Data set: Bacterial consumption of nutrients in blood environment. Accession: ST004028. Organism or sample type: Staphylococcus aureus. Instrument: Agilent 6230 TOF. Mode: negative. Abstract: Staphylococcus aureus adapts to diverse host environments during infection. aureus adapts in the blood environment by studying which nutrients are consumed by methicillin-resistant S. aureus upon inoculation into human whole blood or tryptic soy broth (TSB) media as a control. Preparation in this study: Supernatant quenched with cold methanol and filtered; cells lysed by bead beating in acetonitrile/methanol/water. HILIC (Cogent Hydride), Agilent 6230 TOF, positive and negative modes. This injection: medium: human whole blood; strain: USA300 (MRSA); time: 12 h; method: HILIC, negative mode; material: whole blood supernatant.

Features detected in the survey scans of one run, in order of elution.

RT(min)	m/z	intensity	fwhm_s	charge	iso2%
2.21	726.227	6.5e3	5	-	-
2.21	542.955	6.4e3	7	-	-
2.21	464.206	6.3e3	4	-	-
2.23	564.933	2.8e4	11	-	-
2.23	319.960	2.2e4	13	-	-
2.23	695.003	1.1e4	6	-	-
2.23	181.966	9.5e3	8	-	-
2.23	488.942	8.6e3	9	-	-
2.23	304.067	8.4e3	10	-	-
2.25	142.927	2.2e4	33	-	-
2.25	689.948	1.8e4	9	-	-
2.25	667.967	1.6e4	9	-	-
2.25	626.305	1.6e4	24	1	-
2.25	222.982	1.5e4	9	-	-
2.25	597.028	1.4e4	6	-	-
2.25	619.007	9.1e3	6	-	-
2.25	525.246	8.3e3	7	-	-
2.25	912.941	8.3e3	6	-	-
2.25	716.984	8.0e3	5	-	-
2.25	820.018	7.7e3	4	-	-
2.25	792.980	7.1e3	5	-	-
2.25	939.981	6.1e3	4	-	-
2.26	466.956	2.6e4	10	-	-
2.26	271.004	2.3e4	9	-	-
2.26	243.966	2.3e4	14	-	-
2.26	591.970	2.1e4	8	-	-
2.26	126.003	2.0e4	10	-	-
2.26	436.180	1.9e4	11	-	-
2.26	493.995	1.6e4	8	-	-
2.26	450.196	1.6e4	11	-	-
2.26	569.989	1.6e4	7	-	-
2.26	223.988	1.5e4	9	-	-
2.26	497.224	1.5e4	10	-	-
2.26	787.925	1.2e4	10	-	-
2.26	250.023	1.0e4	8	-	-
2.26	814.962	9.8e3	6	-	-
2.26	613.951	8.5e3	6	-	-
2.26	464.212	8.2e3	7	-	-
2.26	809.908	8.1e3	6	-	-
2.26	390.954	7.3e3	6	-	-
2.26	738.964	6.1e3	4	-	-
2.26	1045.012	5.8e3	6	-	-
2.28	341.942	2.6e4	14	-	-
2.28	368.981	1.7e4	10	-	-
2.28	146.923	1.6e4	36	-	-
2.28	79.957	8.5e3	10	-	-
2.28	711.927	8.4e3	7	-	-
2.28	422.163	7.9e3	9	-	-
2.28	412.113	7.1e3	8	-	-
2.28	907.888	5.8e3	7	-	-
2.30	204.986	1.2e4	6	-	-
2.30	536.238	7.6e3	8	-	-
2.30	350.106	7.4e3	5	-	-
2.30	1067.930	7.3e3	17	-	-
2.30	174.837	6.3e3	13	-	-
2.30	187.057	6.2e3	6	-	-
2.30	456.109	6.1e3	10	-	-
2.31	578.216	1.7e4	8	-	-
2.31	684.892	1.3e4	11	-	-
2.31	586.915	1.2e4	11	-	-
2.31	246.062	8.7e3	7	-	-
2.31	216.034	8.0e3	13	-	-
2.31	676.192	7.3e3	7	-	-
2.31	1092.049	6.2e3	53	-	-
2.31	326.038	6.0e3	14	-	-
2.33	537.896	2.8e4	19	-	-
2.33	439.919	2.8e4	17	-	-
2.33	653.313	1.4e4	20	-	-
2.33	639.305	1.4e4	15	-	-
2.33	559.877	1.3e4	17	-	-
2.33	461.901	1.2e4	11	-	-
2.33	655.316	1.0e4	6	-	-
2.33	625.291	9.4e3	15	-	-
2.33	765.376	8.7e3	13	-	-
2.33	407.132	7.3e3	13	-	-
2.33	363.932	6.8e3	4	-	-
2.35	133.947	2.6e4	25	-	-
2.35	885.546	1.0e4	64	1	-
2.35	679.836	7.3e3	6	-	-
2.35	172.837	6.7e3	14	-	-
2.35	371.033	6.6e3	6	-	-
2.36	199.803	2.7e4	17	-	-
2.36	464.311	1.3e4	8	-	-
2.36	602.260	1.2e4	11	1	-
2.36	238.071	1.1e4	11	-	-
2.36	1053.878	9.8e3	111	-	-
2.36	282.971	9.5e3	8	-	-
2.36	555.255	8.2e3	10	-	-
2.36	202.092	7.3e3	13	-	-
2.36	777.815	6.3e3	5	-	-
2.38	657.856	1.9e4	10	-	-
2.38	442.091	1.4e4	12	-	-
2.38	635.872	1.2e4	8	-	-
2.38	272.921	1.1e4	8	-	-
2.38	755.832	1.0e4	10	-	-
2.38	377.083	9.2e3	11	-	-
2.38	616.279	8.8e3	16	-	-
2.38	769.109	8.6e3	9	-	-
2.38	671.133	8.0e3	8	-	-
2.38	287.999	7.7e3	7	-	-
